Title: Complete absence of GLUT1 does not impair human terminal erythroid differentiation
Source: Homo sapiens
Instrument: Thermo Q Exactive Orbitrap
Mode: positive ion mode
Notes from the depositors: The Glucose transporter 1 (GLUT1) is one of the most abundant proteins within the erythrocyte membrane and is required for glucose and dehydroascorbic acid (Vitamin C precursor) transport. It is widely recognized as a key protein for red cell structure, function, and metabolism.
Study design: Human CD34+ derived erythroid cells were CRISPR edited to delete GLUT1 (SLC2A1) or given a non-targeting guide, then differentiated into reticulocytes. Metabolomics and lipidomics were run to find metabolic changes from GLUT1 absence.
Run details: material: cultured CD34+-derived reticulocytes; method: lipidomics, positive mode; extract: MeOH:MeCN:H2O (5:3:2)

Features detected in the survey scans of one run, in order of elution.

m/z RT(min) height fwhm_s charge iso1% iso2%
137.096 4.47 7.0e4 113 - - -
135.084 4.47 5.3e4 93 - - -
156.138 4.47 4.0e4 101 - - -
292.175 4.47 3.9e4 78 - - -
390.212 4.47 3.6e4 73 - - -
295.190 4.47 3.2e4 91 - - -
241.107 4.47 2.9e4 29 - - -
283.175 4.47 2.8e4 20 - - -
283.190 4.47 2.6e4 8 - - -
260.154 4.47 2.5e4 14 - - -
147.117 4.47 2.4e4 20 - - -
236.165 4.47 2.4e4 16 - - -
320.207 4.47 2.3e4 17 - - -
194.154 4.47 2.2e4 8 - - -
262.150 4.49 5.8e4 46 - - -
643.346 4.49 3.8e4 82 - - -
362.217 4.49 3.4e4 82 - - -
159.117 4.49 3.1e4 73 - - -
230.139 4.49 2.9e4 78 - - -
210.149 4.49 2.5e4 23 - - -
404.228 4.51 2.8e4 22 - - -
357.191 4.51 2.5e4 55 - - -
440.359 4.51 2.2e4 8 - - -
214.144 4.54 3.7e4 91 - - -
309.170 4.54 2.9e4 33 - - -
309.206 4.54 2.9e4 63 - - -
424.364 4.54 2.8e4 27 - - -
231.159 4.54 2.7e4 51 - - -
399.249 4.54 2.6e4 16 - - -
401.196 4.54 2.5e4 9 - - -
316.176 4.54 2.4e4 18 - - -
309.227 4.54 2.4e4 17 - - -
321.206 4.54 2.4e4 33 - - -
546.400 4.54 2.3e4 23 - - -
271.051 4.56 1.6e5 65 - - -
204.020 4.56 1.2e5 76 - - -
252.168 4.56 7.9e4 78 - - -
288.066 4.56 7.5e4 59 - - -
274.274 4.56 6.2e4 90 - - -
190.107 4.56 5.5e4 80 - - -
185.117 4.56 5.1e4 95 - - -
269.175 4.56 4.7e4 94 - - -
311.185 4.56 4.3e4 103 - - -
199.133 4.56 4.1e4 95 - - -
363.253 4.56 3.9e4 99 - - -
171.065 4.56 3.7e4 84 - - -
218.010 4.56 3.5e4 94 - - -
464.373 4.56 3.2e4 51 - - -
226.144 4.56 2.8e4 74 - - -
272.149 4.56 2.8e4 65 - - -
302.196 4.56 2.7e4 61 - - -
239.201 4.56 2.7e4 12 - - -
208.133 4.56 2.5e4 31 - - -
629.195 4.56 2.4e4 31 - - -
267.232 4.56 2.3e4 13 - - -
263.237 4.56 2.1e4 13 - - -
251.128 4.58 1.6e5 99 1 15 -
202.092 4.58 9.7e4 48 - - -
420.264 4.58 3.8e4 74 - - -
163.112 4.58 3.5e4 95 - - -
207.138 4.58 3.5e4 94 - - -
307.190 4.58 3.3e4 86 - - -
182.118 4.58 2.8e4 22 - - -
245.138 4.58 2.8e4 68 - - -
313.237 4.58 2.7e4 36 - - -
249.149 4.58 2.6e4 60 - - -
210.113 4.58 2.5e4 53 - - -
196.133 4.60 4.4e4 101 - - -
448.254 4.60 2.7e4 18 - - -
283.190 4.60 2.7e4 16 - - -
762.457 4.60 2.5e4 51 - - -
316.212 4.60 2.5e4 27 - - -
299.185 4.62 3.1e4 69 - - -
198.113 4.62 2.4e4 9 - - -
383.221 4.62 2.4e4 13 - - -
336.202 4.65 4.8e4 80 - - -
170.165 4.65 4.4e4 107 - - -
278.160 4.65 3.3e4 67 - - -
285.206 4.65 2.3e4 31 - - -
283.227 4.65 2.2e4 12 - - -
574.316 4.67 8.3e4 77 - - -
223.133 4.67 5.0e4 94 - - -
248.051 4.67 4.5e4 70 - - -
420.319 4.67 4.3e4 102 - - -
702.400 4.67 4.2e4 82 - - -
245.056 4.67 2.9e4 53 - - -
140.107 4.67 2.4e4 34 - - -
570.456 4.67 2.4e4 27 - - -
287.149 4.67 2.4e4 22 - - -
225.185 4.67 2.3e4 20 - - -
193.006 4.69 1.2e5 65 - - -
228.020 4.69 1.1e5 78 - - -
360.208 4.69 8.3e4 80 - - -
265.143 4.69 6.7e4 98 - - -
231.068 4.69 5.0e4 67 - - -
230.024 4.69 4.4e4 69 - - -
297.170 4.69 4.1e4 94 - - -
277.143 4.69 3.9e4 90 - - -
237.149 4.69 3.8e4 102 - - -
151.112 4.69 3.7e4 94 - - -
304.175 4.69 3.6e4 82 - - -
157.086 4.69 3.5e4 86 - - -
233.154 4.69 3.2e4 61 - - -
193.086 4.69 3.2e4 67 - - -
234.134 4.69 3.0e4 60 - - -
240.123 4.69 2.4e4 12 - - -
376.187 4.69 2.4e4 14 - - -
346.186 4.69 2.3e4 8 - - -
173.081 4.69 2.1e4 9 - - -
291.083 4.71 3.8e4 63 - - -
243.159 4.71 3.0e4 59 - - -
290.269 4.71 3.0e4 103 - - -
239.128 4.73 5.8e4 95 - - -
276.144 4.73 3.5e4 78 - - -
416.156 4.73 2.6e4 9 - - -
153.055 4.73 2.5e4 23 - - -
225.209 4.75 1.5e5 61 - - -
256.184 4.75 8.1e4 108 - - -
678.363 4.75 7.4e4 74 1 39 -
153.091 4.75 7.3e4 101 - - -
469.092 4.75 7.0e4 39 - - -
435.142 4.75 5.4e4 40 - - -
451.119 4.75 4.7e4 33 - - -
227.206 4.75 4.6e4 64 - - -
470.090 4.75 4.3e4 67 - - -
471.088 4.75 4.0e4 55 - - -
343.295 4.75 3.0e4 50 - - -
222.149 4.75 3.0e4 94 - - -
164.092 4.75 2.8e4 21 - - -
437.138 4.75 2.4e4 30 - - -
263.160 4.78 1.5e5 8 - - -
236.073 4.78 1.4e5 5 - - -
226.023 4.78 1.1e5 5 - - -
211.194 4.78 1.1e5 55 - - -
180.102 4.78 9.7e4 63 - - -
255.103 4.78 8.4e4 5 - - -
263.092 4.78 6.6e4 5 - - -
304.300 4.78 4.9e4 64 - - -
218.070 4.78 4.7e4 44 - - -
166.086 4.78 4.7e4 89 - - -
277.285 4.78 4.3e4 6 - - -
244.061 4.78 4.2e4 25 - - -
298.347 4.78 4.2e4 97 - - -
326.378 4.78 3.9e4 17 - - -
213.191 4.78 3.6e4 51 - - -
200.096 4.80 1.6e5 5 - - -
279.148 4.80 1.5e5 7 - - -
206.992 4.80 1.4e5 5 - - -
158.972 4.80 1.3e5 7 - - -
221.222 4.80 1.3e5 6 - - -
217.111 4.80 1.3e5 7 - - -
219.127 4.80 1.2e5 7 - - -
159.033 4.80 1.2e5 5 - - -
160.007 4.80 1.2e5 6 - - -
260.154 4.80 1.1e5 8 - - -
208.991 4.80 1.0e5 5 - - -
211.012 4.80 9.9e4 5 - - -
179.048 4.80 8.8e4 8 - - -
217.012 4.80 8.8e4 14 - - -
216.981 4.80 7.3e4 7 - - -
186.080 4.80 7.2e4 5 - - -
368.425 4.80 6.9e4 10 - - -
236.012 4.80 6.7e4 7 - - -
241.086 4.80 6.3e4 7 - - -
215.983 4.80 5.5e4 7 - - -
177.080 4.80 5.2e4 5 - - -
185.081 4.80 5.2e4 23 - - -
177.044 4.80 5.1e4 5 - - -
172.976 4.80 5.0e4 9 - - -
174.957 4.80 4.8e4 5 - - -
236.043 4.80 3.8e4 46 - - -
176.983 4.80 3.3e4 8 - - -
144.983 4.80 2.1e4 9 - - -
182.022 4.82 1.6e5 6 - - -
180.045 4.82 1.5e5 6 - - -
216.053 4.82 1.5e5 6 - - -
202.994 4.82 1.2e5 6 - - -
143.981 4.82 9.7e4 6 - - -
159.970 4.82 9.5e4 6 - - -
142.991 4.82 9.1e4 6 - - -
365.105 4.82 8.9e4 5 - - -
239.978 4.82 8.7e4 5 - - -
237.063 4.82 8.0e4 5 - - -
176.997 4.82 7.8e4 5 - - -
175.985 4.82 7.0e4 6 - - -
127.123 4.82 6.4e4 44 - - -
398.194 4.82 5.7e4 5 - - -
380.183 4.82 5.6e4 6 - - -
129.102 4.82 4.9e4 5 - - -
616.177 4.82 4.5e4 9 - - -
327.272 4.82 2.6e4 5 - - -
132.144 4.82 2.3e4 6 - - -
202.228 4.84 1.1e5 5 - - -
231.218 4.84 1.1e5 4 - - -
280.954 4.84 8.8e4 5 - - -
145.097 4.84 5.9e4 6 - - -
257.234 4.84 5.1e4 4 - - -
188.176 4.84 3.8e4 5 - - -
414.270 4.84 2.9e4 9 - - -
760.584 4.86 4.9e4 8 - - -
758.569 4.86 4.4e4 9 - - -
782.569 4.86 4.3e4 4 - - -
362.957 4.86 3.3e4 5 - - -
226.988 4.88 5.1e4 6 - - -
205.065 4.88 4.5e4 8 - - -
265.123 4.88 3.8e4 6 - - -
